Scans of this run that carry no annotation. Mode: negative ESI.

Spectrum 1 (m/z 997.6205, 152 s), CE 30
279.233[100], 280.236[79], 281.239[25], 477.281[24], 478.286[18], 476.277[17], 196.037[9], 152.995[8], 433.235[5]

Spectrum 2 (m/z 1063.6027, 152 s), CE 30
279.233[100], 476.278[86], 544.266[7], 407.290[6]

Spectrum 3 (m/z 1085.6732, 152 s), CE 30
279.233[100], 280.236[73], 505.313[66], 504.310[40], 506.316[36], 148.830[32], 281.239[23], 148.840[22], 148.850[14], 148.821[14], 148.859[12], 148.811[10], 485.283[8], 700.750[7]

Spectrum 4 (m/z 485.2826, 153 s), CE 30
485.282[100], 485.366[1], 485.200[1]

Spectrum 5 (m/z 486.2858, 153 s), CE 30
486.286[100], 486.368[1], 486.203[1], 486.352[1]

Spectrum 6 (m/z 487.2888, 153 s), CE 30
487.289[100], 173.486[4], 279.232[1], 405.208[1]

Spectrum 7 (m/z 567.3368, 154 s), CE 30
280.236[100], 281.239[61], 282.242[44], 279.233[43], 100.933[35], 507.318[30], 158.975[22], 505.312[6], 506.316[5]

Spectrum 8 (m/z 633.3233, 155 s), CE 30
112.985[100], 113.988[9], 485.282[6], 280.236[6], 279.233[5]

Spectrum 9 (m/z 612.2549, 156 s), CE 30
279.233[100], 476.278[52], 544.265[7], 196.038[6], 486.285[4], 152.995[4]

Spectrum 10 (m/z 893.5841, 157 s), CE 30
485.282[100]

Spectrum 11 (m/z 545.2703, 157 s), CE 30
280.236[100], 279.233[35], 477.281[17], 196.038[6], 163.076[5]

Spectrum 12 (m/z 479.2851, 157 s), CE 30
280.236[100], 282.242[75], 281.239[55], 279.233[29], 152.996[9], 171.006[7], 196.038[7], 78.958[6], 405.261[5], 198.042[5]

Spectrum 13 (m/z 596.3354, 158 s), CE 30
279.233[100], 596.337[88], 152.996[75], 280.236[72], 375.180[59], 148.835[44], 315.048[29], 241.011[28], 148.825[27], 148.844[21], 96.960[21], 148.815[21], 155.033[18], 362.173[17]

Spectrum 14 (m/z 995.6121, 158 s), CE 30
279.233[100], 476.278[28], 196.038[5]

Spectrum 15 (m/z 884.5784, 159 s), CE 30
279.233[100], 476.278[24]

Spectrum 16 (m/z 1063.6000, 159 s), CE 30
279.233[100], 476.278[82], 544.266[10], 407.292[6], 196.038[5]

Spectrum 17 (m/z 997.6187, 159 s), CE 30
280.236[100], 279.233[99], 281.239[36], 477.281[30], 476.279[21], 152.995[18], 478.287[16], 196.037[10], 433.236[9], 406.796[9], 552.062[8], 277.873[8], 727.916[7], 414.266[7]

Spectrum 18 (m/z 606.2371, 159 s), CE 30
560.230[100], 298.000[36], 196.038[18], 279.233[18], 223.964[18], 399.161[18], 164.927[12], 514.226[11], 279.990[10], 152.996[8], 295.984[8], 492.247[6], 154.122[6], 190.155[6]

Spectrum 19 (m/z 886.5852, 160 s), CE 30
279.232[100], 280.236[80], 148.833[54], 148.825[31], 281.239[24], 148.841[24], 148.818[23], 148.849[22], 148.856[19], 148.810[15], 508.345[11], 468.572[10], 216.247[10], 464.941[10]

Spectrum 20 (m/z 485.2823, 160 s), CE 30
485.282[100], 485.366[1], 485.200[1]

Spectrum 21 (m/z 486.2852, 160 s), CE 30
486.285[100], 486.202[1], 486.368[1], 486.352[1]

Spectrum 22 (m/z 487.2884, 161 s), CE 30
487.289[100], 279.233[1], 315.923[1], 221.963[1], 365.658[1], 315.063[1], 428.794[1], 300.294[1], 114.111[1]

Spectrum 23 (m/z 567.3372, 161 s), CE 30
280.236[100], 281.239[64], 279.233[56], 282.242[45], 507.318[28], 486.286[23], 100.933[21], 158.975[9], 506.317[5], 382.001[4], 485.286[4]

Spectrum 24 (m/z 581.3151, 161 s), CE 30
485.282[100]

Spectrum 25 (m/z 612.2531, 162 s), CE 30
279.233[100], 476.278[45], 486.285[5], 544.264[4]

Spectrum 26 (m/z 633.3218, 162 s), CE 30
112.985[100], 113.989[6], 485.282[5], 279.230[4]

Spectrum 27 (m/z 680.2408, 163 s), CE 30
279.233[100], 476.278[61], 544.266[14], 112.985[10], 196.037[6], 408.295[4]

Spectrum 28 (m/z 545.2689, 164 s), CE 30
280.236[100], 279.233[38], 477.281[15], 163.076[10]

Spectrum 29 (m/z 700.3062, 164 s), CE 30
112.985[100]

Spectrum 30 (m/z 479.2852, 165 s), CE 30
280.236[100], 282.242[63], 281.239[57], 279.233[24], 152.995[9], 171.006[7], 78.959[7], 96.969[5], 94.000[4]

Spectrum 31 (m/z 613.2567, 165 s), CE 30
280.236[100], 477.281[56], 279.233[53], 545.269[9], 152.995[8], 562.859[6], 485.283[6], 405.656[5], 487.290[5], 410.100[5], 406.703[5], 476.279[5], 433.324[5], 112.985[4]

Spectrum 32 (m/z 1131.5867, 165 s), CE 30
279.233[100], 476.279[87], 407.115[19], 886.272[16], 916.611[15], 1061.115[14], 726.102[14], 641.477[14], 397.674[14], 571.477[14], 203.979[14], 438.799[13], 273.122[13], 159.206[12]

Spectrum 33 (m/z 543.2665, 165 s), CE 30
407.291[100], 148.833[14], 339.200[13], 148.823[8], 148.813[8], 148.853[6], 148.842[5], 127.051[5], 389.280[5], 145.061[4]

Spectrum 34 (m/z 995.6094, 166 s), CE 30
279.233[100], 476.278[22], 196.037[5]

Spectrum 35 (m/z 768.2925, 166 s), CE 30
112.985[100], 180.973[7], 532.975[4], 643.255[4]

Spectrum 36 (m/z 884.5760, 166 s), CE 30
279.233[100], 476.278[33], 544.265[8], 112.985[6], 612.250[6], 405.233[5], 296.983[5], 194.921[5], 405.197[5], 644.172[5], 687.060[5], 449.043[5], 821.351[4], 596.887[4]

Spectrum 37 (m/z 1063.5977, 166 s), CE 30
279.233[100], 476.278[70], 407.283[10], 214.963[8], 212.139[7], 175.069[7]

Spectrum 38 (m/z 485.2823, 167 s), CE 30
485.282[100], 485.366[1], 485.200[1]

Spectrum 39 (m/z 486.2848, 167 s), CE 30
486.286[100], 486.203[1], 486.368[1]

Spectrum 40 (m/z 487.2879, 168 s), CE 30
487.289[100], 220.821[1], 196.854[1], 229.820[1], 115.882[1]

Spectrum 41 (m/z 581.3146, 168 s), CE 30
485.282[100]

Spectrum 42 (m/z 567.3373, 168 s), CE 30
280.236[100], 281.239[65], 282.242[56], 279.233[36], 507.318[28], 486.287[26], 100.933[12], 343.830[7], 408.802[7], 405.284[6], 145.857[6]

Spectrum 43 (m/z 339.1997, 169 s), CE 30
339.199[100], 183.012[3]

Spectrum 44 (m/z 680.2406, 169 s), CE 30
279.233[100], 476.278[53], 544.266[16], 196.037[9], 112.985[7], 408.296[5], 152.995[4], 612.250[4]

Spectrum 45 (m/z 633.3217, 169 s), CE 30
112.985[100], 485.282[8], 113.989[7], 280.237[6], 586.849[5], 598.307[5], 170.918[5], 312.163[5], 628.392[5], 397.735[5], 128.865[5], 297.031[4], 294.015[4], 116.842[4]

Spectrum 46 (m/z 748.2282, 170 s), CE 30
476.277[100], 279.233[99], 148.835[36], 544.266[31], 112.985[28], 148.823[21], 148.828[21], 148.841[17], 148.847[15], 148.817[13], 148.852[12], 148.811[10], 148.858[10], 520.877[9]

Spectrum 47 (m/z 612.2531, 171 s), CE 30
279.233[100], 476.278[37], 544.265[10], 486.286[6], 152.995[5]

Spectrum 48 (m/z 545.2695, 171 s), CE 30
280.236[100], 279.233[34], 163.076[21], 477.281[13]

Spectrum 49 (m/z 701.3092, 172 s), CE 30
112.985[100], 113.989[12], 417.703[10], 91.987[9], 648.375[9], 140.871[9], 327.394[9], 328.086[8]

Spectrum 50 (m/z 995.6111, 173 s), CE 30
279.233[100], 476.277[13], 289.293[7], 271.812[6], 618.590[6], 607.045[6], 616.493[5], 634.985[5], 472.287[5], 686.255[5], 448.815[5], 120.139[5], 102.096[5], 309.253[5]

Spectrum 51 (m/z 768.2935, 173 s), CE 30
112.985[100], 180.973[9], 608.231[8], 100.902[7], 218.260[7], 405.014[6], 166.124[5]

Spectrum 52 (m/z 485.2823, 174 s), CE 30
485.282[100], 485.366[1], 485.199[1]

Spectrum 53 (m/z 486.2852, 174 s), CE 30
486.285[100], 486.368[1], 486.203[1]

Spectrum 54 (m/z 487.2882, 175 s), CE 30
487.288[100], 81.043[2], 380.372[2], 144.854[1], 239.765[1]

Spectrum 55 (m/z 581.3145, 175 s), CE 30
485.282[100]

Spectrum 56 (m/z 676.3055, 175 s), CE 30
112.985[100], 255.233[5]

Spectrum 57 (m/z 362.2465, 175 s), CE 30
173.489[100], 230.668[33], 124.953[32], 77.955[31], 271.368[30], 142.605[30], 99.683[29], 142.352[28]

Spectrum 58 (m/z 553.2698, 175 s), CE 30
485.282[100], 148.832[22], 268.236[15], 148.822[13], 148.841[12], 148.850[12], 148.814[9], 267.233[7], 148.858[7], 136.987[5], 439.932[5], 355.397[4], 146.174[4]

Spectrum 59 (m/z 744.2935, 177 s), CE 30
112.985[100], 180.973[14]

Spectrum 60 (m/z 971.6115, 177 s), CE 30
279.233[100], 476.278[21], 148.830[12], 148.843[6], 148.819[6], 148.838[6], 148.849[5], 407.290[5], 148.825[5], 255.232[4]

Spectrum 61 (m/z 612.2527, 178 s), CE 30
279.233[100], 476.277[38], 544.267[11], 152.995[7], 408.295[4]

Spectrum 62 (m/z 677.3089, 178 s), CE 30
112.985[100], 113.989[6], 557.608[4]

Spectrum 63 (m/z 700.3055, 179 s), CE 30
112.985[100], 407.332[7], 666.402[6], 96.081[6], 90.081[5]

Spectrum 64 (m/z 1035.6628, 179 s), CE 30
255.233[100], 480.309[52]

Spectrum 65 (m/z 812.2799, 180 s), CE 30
112.985[100], 485.282[17], 180.972[13], 248.960[11], 261.266[5], 597.507[5], 279.051[5], 493.786[4], 650.596[4], 264.117[4], 789.256[4]

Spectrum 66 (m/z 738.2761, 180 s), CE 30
174.956[100], 146.961[6], 242.943[4]

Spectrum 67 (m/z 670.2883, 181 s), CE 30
174.956[100], 146.961[38], 279.233[12], 136.128[6], 92.072[4], 332.269[4], 107.892[4], 356.339[4]

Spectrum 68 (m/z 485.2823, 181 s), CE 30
485.282[100], 485.198[1], 485.365[1]

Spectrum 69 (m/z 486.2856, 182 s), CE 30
486.286[100], 173.488[2]

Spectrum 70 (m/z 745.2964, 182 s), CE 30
112.985[100], 113.989[13], 420.200[9], 91.930[8], 184.096[8], 648.645[8], 127.124[8], 187.997[7], 146.838[7], 135.170[7]

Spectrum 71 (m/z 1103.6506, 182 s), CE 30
112.985[100], 857.379[32], 407.399[31], 255.232[26], 150.933[26], 81.961[26], 989.798[25], 578.978[25], 221.204[25], 213.234[24], 520.262[24], 612.060[24], 609.773[23], 82.080[21]

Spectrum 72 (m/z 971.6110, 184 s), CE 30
279.233[100], 476.278[28], 255.233[7], 906.333[6], 192.029[5], 293.083[5]

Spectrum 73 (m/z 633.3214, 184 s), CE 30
112.985[100], 443.484[18], 419.966[18], 400.247[17], 421.208[17], 300.818[15], 108.990[14]

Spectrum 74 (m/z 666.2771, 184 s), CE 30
102.957[100], 406.111[17], 306.104[14], 94.036[14]

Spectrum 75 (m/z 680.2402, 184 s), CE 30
279.233[100], 476.277[54], 148.831[34], 544.267[20], 148.820[15], 148.838[13], 148.825[13], 148.843[13], 148.849[11], 148.855[10], 112.985[9], 196.038[8], 84.893[7], 564.556[7]

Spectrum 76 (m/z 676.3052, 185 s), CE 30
112.985[100], 255.233[4]

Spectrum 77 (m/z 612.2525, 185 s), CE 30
279.233[100], 476.278[39], 544.265[12], 152.995[8], 486.285[7], 408.295[5]

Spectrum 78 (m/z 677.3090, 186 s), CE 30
112.985[100], 166.082[6], 639.345[5], 113.989[5], 621.859[5], 519.772[5], 161.864[5], 406.995[5], 295.269[5], 80.927[5], 367.200[4]

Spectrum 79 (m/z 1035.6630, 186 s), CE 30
255.233[100], 480.309[66], 148.833[47], 148.824[27], 148.842[26], 148.851[17], 148.816[16], 148.807[13], 507.869[10], 314.945[10], 148.859[10], 623.915[9], 568.719[9], 916.121[8]

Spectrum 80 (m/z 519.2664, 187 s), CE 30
383.291[100]

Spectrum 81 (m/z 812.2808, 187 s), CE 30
112.985[100], 180.972[13], 485.284[12], 248.960[11], 542.186[9], 744.326[8], 679.223[8], 532.956[8], 85.921[7], 409.003[7], 127.893[7]

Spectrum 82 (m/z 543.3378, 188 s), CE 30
407.291[100], 256.236[68], 255.233[41], 257.240[38], 148.835[35], 339.199[20], 258.242[18], 148.841[17], 148.823[17], 100.933[16], 148.828[14], 148.817[14], 148.846[13], 148.811[11]

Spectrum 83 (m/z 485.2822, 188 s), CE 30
485.282[100], 485.198[1], 485.365[1]

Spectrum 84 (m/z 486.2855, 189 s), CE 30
486.286[100], 173.489[3]

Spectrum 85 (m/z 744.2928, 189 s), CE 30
112.985[100], 180.973[8], 402.171[5], 606.399[4], 87.101[4]

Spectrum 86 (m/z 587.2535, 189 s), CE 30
383.291[100], 365.280[5], 473.262[4], 127.051[4]

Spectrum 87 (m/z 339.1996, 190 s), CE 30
339.199[100], 183.012[2], 295.264[2], 280.269[1], 115.007[1], 280.286[1], 156.968[1], 177.021[1], 95.899[1], 91.863[1]

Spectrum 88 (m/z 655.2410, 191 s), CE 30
383.291[100], 473.259[9], 112.985[8], 451.279[7], 447.363[6], 258.081[6], 339.670[6], 116.020[5], 98.108[5], 162.853[5]

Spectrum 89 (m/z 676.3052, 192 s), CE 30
112.985[100], 433.485[6], 171.183[6], 154.928[6], 529.893[6], 372.257[6], 79.909[5], 161.986[5], 187.926[5]

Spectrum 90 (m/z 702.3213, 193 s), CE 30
112.985[100], 281.248[5]

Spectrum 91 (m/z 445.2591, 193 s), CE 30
151.040[100], 256.236[11], 255.232[9], 136.016[8], 307.782[6], 383.202[6], 133.133[5], 116.840[5], 144.983[5], 117.899[4]

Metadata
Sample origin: Helicoverpa armigera
MS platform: Thermo Fusion Tribrid Orbitrap
Sample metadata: treatment: artificial diet (control); medium: artificial diet; time: early response (0.5-6 h); material: whole larvae; method: negative mode; sample source: Early
Dataset: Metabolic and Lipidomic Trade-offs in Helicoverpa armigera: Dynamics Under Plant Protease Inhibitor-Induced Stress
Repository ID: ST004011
